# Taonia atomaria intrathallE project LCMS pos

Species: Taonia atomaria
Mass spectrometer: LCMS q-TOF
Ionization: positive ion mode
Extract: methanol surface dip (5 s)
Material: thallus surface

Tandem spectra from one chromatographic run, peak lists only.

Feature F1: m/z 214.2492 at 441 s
{"ms2": [[46.065,0.114],[57.070,0.162],[69.069,0.106],[84.960,0.160],[95.086,0.084],[106.992,0.203],[116.976,0.164],[121.101,0.069],[122.056,0.096],[125.002,0.269],[131.062,0.198],[131.930,0.144],[133.929,0.083],[140.067,0.202],[148.018,0.168],[149.940,0.086],[150.015,0.071],[158.003,0.226],[158.077,0.371],[162.008,0.088],[166.029,0.076],[167.083,0.211],[167.951,0.145],[169.949,0.107],[170.086,0.093],[176.014,0.354],[181.093,0.085],[214.253,1.000]]}

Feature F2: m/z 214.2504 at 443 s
{"ms2": [[45.033,0.113],[46.065,0.101],[57.070,0.119],[69.069,0.093],[84.960,0.306],[90.902,0.083],[95.085,0.112],[106.992,0.195],[116.976,0.132],[122.058,0.099],[125.003,0.215],[131.061,0.234],[131.929,0.102],[133.930,0.104],[138.991,0.119],[140.067,0.143],[148.018,0.146],[149.072,0.204],[150.014,0.107],[158.003,0.153],[158.078,0.415],[159.076,0.123],[162.007,0.090],[167.083,0.230],[170.087,0.082],[176.014,0.250],[181.092,0.094],[214.253,1.000]]}

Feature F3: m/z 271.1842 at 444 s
{"ms2": [[55.054,0.359],[57.069,0.525],[67.054,0.280],[69.070,0.534],[81.070,0.774],[93.070,0.582],[95.086,0.853],[107.085,0.918],[109.101,0.294],[117.933,0.277],[119.085,0.531],[121.102,0.328],[123.117,0.274],[128.950,1.000],[133.100,0.647],[135.117,0.359],[136.121,0.302],[145.101,0.313],[146.961,0.503],[147.117,0.477],[149.132,0.726],[153.956,0.282],[155.070,0.277],[159.117,0.557],[161.133,0.311],[175.150,0.472],[176.974,0.412],[269.228,0.443]]}

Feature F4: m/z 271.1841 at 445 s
{"ms2": [[57.070,0.404],[81.069,0.755],[91.053,0.350],[93.069,0.787],[95.085,0.629],[107.085,0.401],[109.101,0.809],[119.085,0.596],[121.064,0.410],[121.102,0.470],[123.117,0.482],[127.112,0.560],[128.951,0.518],[131.087,0.461],[133.102,0.443],[135.116,0.548],[145.100,0.317],[146.959,0.440],[147.116,0.413],[149.132,1.000],[153.955,0.311],[158.960,0.371],[159.116,0.602],[161.134,0.398],[175.149,0.359],[176.972,0.461],[177.166,0.314],[201.165,0.353]]}

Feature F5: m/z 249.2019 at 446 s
{"ms2": [[55.055,0.102],[57.069,0.444],[59.049,1.000],[67.054,0.101],[77.060,0.098],[81.069,0.251],[85.065,0.095],[95.015,0.083],[107.086,0.196],[109.065,0.086],[109.106,0.091],[121.100,0.121],[123.081,0.163],[124.085,0.093],[133.100,0.268],[137.131,0.097],[138.963,0.091],[143.998,0.121],[157.100,0.083],[162.009,0.109],[166.958,0.263],[175.983,0.088],[179.015,0.166],[184.969,0.714],[186.965,0.102],[207.175,0.363],[207.983,0.227],[226.955,0.225]]}

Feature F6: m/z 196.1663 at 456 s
{"ms2": [[45.033,0.081],[55.054,0.053],[57.070,0.074],[67.054,0.061],[69.070,0.044],[72.937,0.038],[78.997,0.036],[79.054,0.036],[81.071,0.033],[84.044,0.075],[95.086,0.118],[97.008,0.067],[106.992,0.234],[108.958,0.032],[109.100,0.066],[113.963,0.325],[115.964,0.040],[116.976,0.182],[125.002,0.336],[131.974,0.239],[135.044,0.044],[148.018,0.114],[149.985,0.060],[154.990,0.099],[158.003,0.115],[158.154,0.129],[176.014,0.089],[196.170,1.000]]}

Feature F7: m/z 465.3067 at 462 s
{"ms2": [[45.033,0.489],[57.034,0.140],[59.049,1.000],[67.016,0.178],[73.028,0.299],[73.065,0.214],[87.044,0.245],[89.060,0.517],[93.036,0.144],[102.067,0.161],[103.075,0.826],[116.075,0.325],[117.063,0.102],[117.091,0.163],[127.074,0.104],[129.092,0.155],[131.087,0.163],[133.086,0.429],[136.080,0.136],[138.087,0.152],[145.068,0.275],[147.101,0.514],[160.101,0.114],[177.113,0.209],[187.114,0.127],[250.175,0.099],[292.058,0.235],[421.244,0.109]]}

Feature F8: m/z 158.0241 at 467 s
{"ms2": [[46.029,0.398],[53.039,0.288],[56.941,0.093],[56.965,0.234],[57.070,0.816],[58.065,1.000],[67.053,0.130],[69.071,0.086],[72.080,0.105],[74.937,0.100],[77.039,0.359],[81.036,0.084],[81.070,0.116],[85.065,0.243],[95.049,0.246],[97.007,0.160],[102.091,0.740],[105.044,0.193],[105.070,0.145],[106.995,0.087],[119.086,0.102],[125.001,0.157],[130.077,0.104],[133.973,0.112],[139.990,0.107],[140.143,0.107],[143.039,0.089],[148.016,0.163]]}

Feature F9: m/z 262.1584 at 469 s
{"ms2": [[59.049,0.020],[61.010,0.076],[67.055,0.017],[79.021,0.117],[81.001,0.022],[81.070,0.027],[91.054,0.348],[92.058,0.051],[95.016,0.028],[105.070,0.048],[113.026,0.017],[117.070,0.182],[121.100,0.020],[129.069,0.050],[147.061,0.026],[157.101,0.016],[159.117,0.029],[175.095,0.021],[179.089,0.029],[193.103,0.018],[201.110,0.033],[203.125,1.000],[204.127,0.169],[205.122,0.042],[217.105,0.019],[219.120,0.070],[225.043,0.028],[239.148,0.017]]}

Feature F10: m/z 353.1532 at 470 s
{"ms2": [[46.066,0.076],[59.049,0.206],[71.086,0.058],[81.071,0.094],[85.101,0.064],[89.060,0.097],[95.089,0.060],[101.060,0.107],[146.970,0.058],[148.985,0.163],[164.980,0.179],[166.994,0.226],[168.991,0.186],[176.981,0.104],[182.990,0.282],[184.987,0.099],[190.013,0.071],[192.007,0.063],[194.990,0.535],[206.008,0.129],[306.275,0.062],[311.105,0.060],[313.179,0.058],[325.108,0.063],[327.122,0.073],[329.118,0.120],[337.105,0.114],[353.158,1.000]]}

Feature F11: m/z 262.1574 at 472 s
{"ms2": [[55.054,0.018],[57.070,0.018],[61.011,0.038],[79.021,0.100],[81.069,0.031],[83.085,0.018],[91.055,0.285],[93.069,0.031],[95.016,0.034],[105.070,0.028],[107.086,0.025],[117.070,0.177],[119.085,0.030],[121.047,0.021],[121.101,0.025],[129.070,0.026],[143.084,0.017],[147.117,0.029],[169.067,0.017],[175.094,0.022],[179.090,0.023],[191.089,0.021],[201.110,0.048],[203.125,1.000],[204.128,0.175],[205.124,0.037],[219.119,0.030],[221.155,0.017]]}

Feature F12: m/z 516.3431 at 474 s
{"ms2": [[45.033,0.411],[57.033,0.170],[59.049,1.000],[73.028,0.452],[73.065,0.130],[80.055,0.146],[87.044,0.315],[87.062,0.106],[89.060,0.790],[101.060,0.128],[103.075,0.788],[104.078,0.115],[109.075,0.171],[116.074,0.246],[117.091,0.120],[119.053,0.110],[124.081,0.132],[129.090,0.166],[131.088,0.114],[133.085,0.350],[138.087,0.191],[145.069,0.141],[147.102,0.479],[153.102,0.155],[160.100,0.141],[177.113,0.224],[191.127,0.158],[199.095,0.119]]}

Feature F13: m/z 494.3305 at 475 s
{"ms2": [[45.034,0.160],[59.049,0.859],[73.029,0.182],[73.065,0.165],[81.032,0.176],[87.044,0.389],[89.059,0.468],[102.067,0.279],[103.076,1.000],[116.074,0.289],[119.052,0.169],[129.092,0.300],[131.089,0.224],[133.087,0.392],[138.088,0.239],[146.093,0.183],[147.102,0.785],[153.101,0.169],[158.093,0.333],[159.102,0.189],[160.100,0.202],[168.107,0.192],[173.117,0.204],[177.112,0.319],[187.115,0.180],[191.129,0.211],[203.126,0.257],[258.120,0.800]]}

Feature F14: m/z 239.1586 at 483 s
{"ms2": [[55.054,0.105],[57.069,0.240],[69.069,0.120],[71.049,0.197],[81.070,0.182],[91.055,0.313],[93.070,0.182],[95.085,0.374],[107.086,0.107],[109.101,0.202],[121.101,0.272],[131.085,0.117],[135.117,0.281],[137.095,0.142],[137.132,0.112],[145.101,0.168],[148.055,0.320],[149.024,1.000],[157.061,0.407],[159.117,0.127],[161.133,0.231],[163.112,0.106],[177.056,0.113],[179.107,0.118],[196.170,0.261],[198.188,0.180],[200.002,0.132],[203.125,0.363]]}

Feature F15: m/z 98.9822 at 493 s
{"ms2": [[56.965,0.010],[59.052,0.006],[59.060,0.014],[60.044,0.054],[60.052,0.013],[67.042,0.005],[69.033,0.009],[70.029,0.006],[80.973,0.275],[82.065,0.005],[98.984,1.000]]}

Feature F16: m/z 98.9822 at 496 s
{"ms2": [[56.049,0.008],[56.965,0.008],[58.030,0.008],[59.048,0.025],[59.060,0.019],[60.044,0.058],[71.049,0.006],[79.054,0.006],[80.041,0.009],[80.974,0.184],[83.086,0.006],[93.039,0.006],[96.040,0.006],[97.064,0.007],[98.984,1.000]]}

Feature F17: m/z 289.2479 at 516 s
{"ms2": [[55.054,0.280],[57.070,0.218],[69.070,0.449],[71.085,0.184],[81.070,1.000],[83.086,0.219],[88.076,0.714],[93.070,0.512],[95.085,0.896],[98.984,0.273],[105.070,0.321],[106.086,0.491],[107.086,0.459],[109.101,0.559],[119.085,0.323],[121.101,0.386],[123.117,0.417],[133.101,0.210],[135.117,0.320],[145.102,0.277],[147.117,0.360],[149.132,0.469],[159.117,0.190],[161.133,0.202],[175.148,0.230],[227.201,0.401],[243.173,0.203],[271.243,0.180]]}

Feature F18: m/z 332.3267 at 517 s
{"ms2": [[58.065,0.132],[69.069,0.019],[71.087,0.012],[79.012,0.011],[81.069,0.019],[91.055,0.391],[92.059,0.035],[95.085,0.018],[98.984,1.000],[100.988,0.019],[107.085,0.011],[109.100,0.024],[116.994,0.092],[123.115,0.010],[140.011,0.035],[149.023,0.060],[159.117,0.011],[161.131,0.012],[167.056,0.010],[174.990,0.023],[175.994,0.010],[176.988,0.030],[240.269,0.335],[241.272,0.032],[270.949,0.011],[271.171,0.020],[293.154,0.013],[332.331,0.380]]}

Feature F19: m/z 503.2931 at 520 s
{"ms2": [[59.049,0.034],[62.059,0.035],[69.071,0.029],[71.049,0.030],[83.085,0.028],[87.044,0.022],[95.086,0.031],[131.085,0.037],[133.099,0.024],[134.108,0.020],[145.101,0.043],[173.077,0.059],[203.182,0.025],[216.063,0.024],[227.179,0.027],[250.913,0.023],[330.280,0.030],[361.273,0.125],[362.274,0.026],[403.208,0.022],[425.268,0.030],[442.267,0.021],[443.278,0.996],[444.281,0.266],[445.286,0.049],[500.396,0.417],[501.400,0.181],[503.298,1.000]]}

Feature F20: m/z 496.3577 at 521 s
{"ms2": [[81.070,0.022],[93.070,0.017],[109.101,0.031],[119.085,0.027],[121.101,0.026],[135.116,0.020],[144.102,0.029],[145.103,0.024],[147.117,0.024],[157.100,0.017],[161.133,0.018],[173.080,0.020],[173.133,0.039],[181.027,0.019],[184.073,0.038],[187.148,0.025],[201.165,0.038],[205.158,0.024],[213.164,0.026],[227.179,0.026],[236.150,0.659],[237.153,0.054],[269.227,0.052],[335.258,0.019],[478.354,0.154],[479.355,0.038],[494.348,0.042],[496.364,1.000]]}

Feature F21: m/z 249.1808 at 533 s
{"ms2": [[45.034,0.032],[57.069,0.076],[59.049,0.063],[67.054,0.022],[69.070,0.030],[81.070,0.043],[83.049,0.036],[93.070,0.040],[95.085,0.031],[98.984,0.033],[107.086,0.028],[118.078,0.149],[119.082,0.027],[123.080,0.097],[131.001,0.021],[133.065,0.121],[133.101,0.026],[145.101,0.028],[147.116,0.042],[150.068,0.151],[151.111,0.022],[160.125,0.073],[161.096,1.000],[162.100,0.096],[184.970,0.021],[189.164,0.056],[207.174,0.225],[208.179,0.030]]}

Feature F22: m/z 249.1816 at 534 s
{"ms2": [[45.033,0.045],[57.070,0.065],[69.070,0.051],[81.070,0.091],[89.059,0.039],[93.070,0.055],[95.085,0.031],[98.984,0.081],[107.085,0.028],[117.070,0.061],[118.078,0.195],[119.084,0.035],[121.102,0.030],[123.080,0.076],[131.002,0.044],[133.065,0.094],[133.101,0.068],[145.102,0.050],[147.118,0.041],[149.096,0.023],[150.067,0.271],[151.070,0.023],[160.125,0.084],[161.096,1.000],[162.099,0.128],[175.147,0.030],[189.163,0.024],[207.174,0.139]]}

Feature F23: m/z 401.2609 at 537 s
{"ms2": [[71.049,0.006],[81.065,0.006],[81.071,0.010],[95.084,0.012],[97.064,0.006],[98.985,0.007],[105.070,0.006],[107.084,0.012],[109.102,0.013],[119.085,0.012],[145.103,0.006],[147.116,0.006],[149.133,0.009],[161.131,0.011],[187.148,0.009],[280.101,0.005],[296.294,0.009],[311.294,0.013],[340.121,0.017],[367.107,0.013],[368.106,0.006],[401.266,1.000]]}

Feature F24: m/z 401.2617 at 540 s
{"ms2": [[69.069,0.007],[74.097,0.006],[81.071,0.006],[93.070,0.007],[95.086,0.008],[109.102,0.005],[182.092,0.007],[333.206,0.006],[340.120,0.005],[341.124,0.005],[367.106,0.011],[399.254,0.005],[401.267,1.000]]}

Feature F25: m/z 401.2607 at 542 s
{"ms2": [[69.069,0.007],[74.097,0.006],[81.071,0.007],[83.009,0.005],[95.086,0.007],[105.070,0.008],[135.117,0.006],[161.133,0.006],[182.090,0.005],[401.266,1.000]]}

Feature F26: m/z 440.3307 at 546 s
{"ms2": [[69.069,0.585],[81.070,0.708],[93.070,0.618],[95.085,0.876],[105.070,0.389],[107.085,0.684],[109.101,1.000],[117.055,0.485],[119.085,0.362],[121.101,0.663],[123.116,0.349],[133.101,0.825],[135.117,0.836],[145.101,0.338],[147.117,0.769],[149.133,0.603],[159.117,0.409],[161.132,0.732],[163.148,0.370],[173.132,0.297],[175.148,0.728],[187.148,0.541],[189.165,0.396],[201.163,0.716],[203.179,0.257],[215.179,0.989],[271.243,0.558],[403.281,0.652]]}

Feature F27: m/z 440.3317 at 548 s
{"ms2": [[69.070,0.438],[81.070,0.846],[93.070,0.517],[95.085,0.824],[107.086,0.433],[109.101,0.944],[117.055,0.356],[119.085,0.454],[121.101,0.540],[123.117,0.382],[131.085,0.216],[133.101,0.515],[135.117,1.000],[147.116,0.608],[149.133,0.435],[159.117,0.259],[161.133,0.691],[163.148,0.328],[173.132,0.283],[175.148,0.648],[187.148,0.376],[189.164,0.312],[201.165,0.370],[203.179,0.444],[215.179,0.589],[271.242,0.693],[401.268,0.335],[403.282,0.440]]}

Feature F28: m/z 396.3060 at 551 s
{"ms2": [[69.070,0.273],[79.054,0.187],[81.070,1.000],[93.070,0.321],[95.085,0.224],[105.070,0.117],[107.085,0.243],[109.065,0.129],[109.101,0.178],[119.086,0.148],[121.101,0.303],[123.116,0.158],[133.101,0.217],[135.117,0.240],[145.101,0.115],[147.116,0.109],[149.132,0.219],[151.112,0.176],[159.117,0.150],[161.133,0.139],[163.148,0.112],[175.148,0.146],[177.164,0.325],[187.148,0.138],[199.148,0.173],[201.164,0.350],[205.159,0.227],[269.226,0.132]]}

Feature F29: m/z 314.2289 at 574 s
{"ms2": [[55.054,0.034],[57.033,0.070],[57.070,0.272],[69.070,0.033],[70.065,0.129],[71.086,0.172],[81.069,0.099],[85.102,0.052],[86.107,0.032],[89.059,0.046],[91.054,0.206],[95.050,0.032],[95.086,0.103],[97.101,0.045],[107.085,0.033],[109.101,0.075],[114.055,0.789],[115.058,0.069],[127.111,0.032],[132.065,1.000],[133.070,0.059],[149.024,0.127],[163.147,0.034],[165.162,0.037],[255.176,0.053],[256.179,0.050],[273.184,0.159],[274.189,0.045]]}

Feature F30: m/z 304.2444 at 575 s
{"ms2": [[45.033,0.013],[55.054,0.130],[57.070,0.049],[67.055,0.010],[69.070,1.000],[70.073,0.041],[71.049,0.070],[71.085,0.031],[81.070,0.023],[83.049,0.075],[83.086,0.070],[85.101,0.017],[89.059,0.019],[91.055,0.028],[105.070,0.011],[107.084,0.010],[111.117,0.983],[112.120,0.119],[113.124,0.011],[119.085,0.012],[121.101,0.016],[129.128,0.010],[133.101,0.010],[135.116,0.019],[147.117,0.015],[199.170,0.039],[203.133,0.011],[212.238,0.015]]}
